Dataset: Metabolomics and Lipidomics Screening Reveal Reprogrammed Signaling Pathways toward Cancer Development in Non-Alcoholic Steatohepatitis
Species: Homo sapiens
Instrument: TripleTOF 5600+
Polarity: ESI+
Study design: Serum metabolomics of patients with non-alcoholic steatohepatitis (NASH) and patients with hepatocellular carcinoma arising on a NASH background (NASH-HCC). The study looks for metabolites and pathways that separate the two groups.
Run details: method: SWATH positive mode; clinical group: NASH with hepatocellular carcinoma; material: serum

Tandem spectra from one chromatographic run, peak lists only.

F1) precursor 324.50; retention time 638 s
{"ions": [[85.029, 0.36], [174.091, 0.24], [216.102, 0.22], [241.099, 0.26], [255.114, 0.30], [264.081, 0.24], [283.108, 0.34], [301.119, 0.39], [310.201, 1.00], [315.133, 0.53]]}

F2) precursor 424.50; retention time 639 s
{"ions": [[149.024, 0.25], [207.031, 0.24], [299.137, 1.00], [300.144, 0.31], [406.061, 0.29], [412.278, 0.35], [414.142, 0.33], [414.293, 0.40], [416.315, 0.49], [416.348, 0.67]]}

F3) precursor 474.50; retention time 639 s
{"ions": [[221.088, 0.31], [281.053, 0.56], [341.020, 1.00], [342.028, 0.39], [345.151, 0.33], [422.043, 0.37], [429.089, 0.74], [430.094, 0.37], [445.124, 0.71], [446.127, 0.32]]}

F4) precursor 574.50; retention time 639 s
{"ions": [[343.163, 0.40], [344.170, 0.39], [345.179, 0.60], [346.186, 0.23], [466.230, 0.09], [468.247, 0.24], [469.253, 0.17], [470.262, 1.00], [471.267, 0.53], [472.269, 0.16]]}

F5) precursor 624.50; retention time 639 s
{"ions": [[355.069, 0.12], [492.240, 0.15], [507.210, 0.16], [508.218, 0.26], [610.183, 0.20], [613.299, 0.36], [615.311, 0.75], [616.314, 0.32], [617.327, 1.00], [618.331, 0.41]]}

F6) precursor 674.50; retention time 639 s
{"ions": [[355.128, 0.63], [631.299, 0.36], [633.304, 0.40], [651.276, 0.30], [653.269, 0.67], [655.291, 1.00], [656.294, 0.41], [663.308, 0.49], [669.248, 0.25], [671.253, 0.45]]}

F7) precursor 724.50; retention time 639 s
{"ions": [[371.102, 1.00], [607.130, 0.81], [608.137, 0.89], [609.139, 0.53], [625.139, 0.94], [626.144, 0.70], [627.142, 0.49], [671.270, 0.76], [711.313, 0.52], [713.341, 0.49]]}

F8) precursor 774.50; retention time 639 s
{"ions": [[757.361, 0.59], [758.219, 0.73], [758.375, 0.59], [759.223, 0.74], [759.340, 0.52], [760.219, 0.51], [760.359, 0.55], [764.121, 0.52], [766.135, 1.00], [769.349, 0.83]]}

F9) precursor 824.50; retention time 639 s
{"ions": [[802.367, 0.56], [807.362, 0.39], [808.833, 0.60], [810.296, 1.00], [811.312, 0.50], [817.430, 0.75], [818.422, 0.47], [819.427, 0.53], [820.625, 0.37], [821.339, 0.47]]}

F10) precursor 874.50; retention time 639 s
{"ions": [[857.358, 0.24], [857.548, 0.24], [860.557, 0.27], [861.338, 0.22], [861.450, 1.00], [862.449, 0.62], [863.439, 0.27], [865.342, 0.38], [866.330, 0.23], [867.519, 0.29]]}

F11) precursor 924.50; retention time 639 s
{"ions": [[901.463, 0.14], [902.568, 0.11], [905.473, 1.00], [906.474, 0.41], [907.486, 0.21], [912.985, 0.12], [915.358, 0.11], [916.351, 0.11], [921.501, 0.35], [922.530, 0.19]]}

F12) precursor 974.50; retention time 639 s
{"ions": [[951.502, 0.28], [963.490, 0.24], [964.344, 0.23], [964.558, 0.18], [965.529, 1.00], [966.532, 0.38], [967.337, 0.17], [967.528, 0.38], [968.388, 0.18], [968.553, 0.23]]}
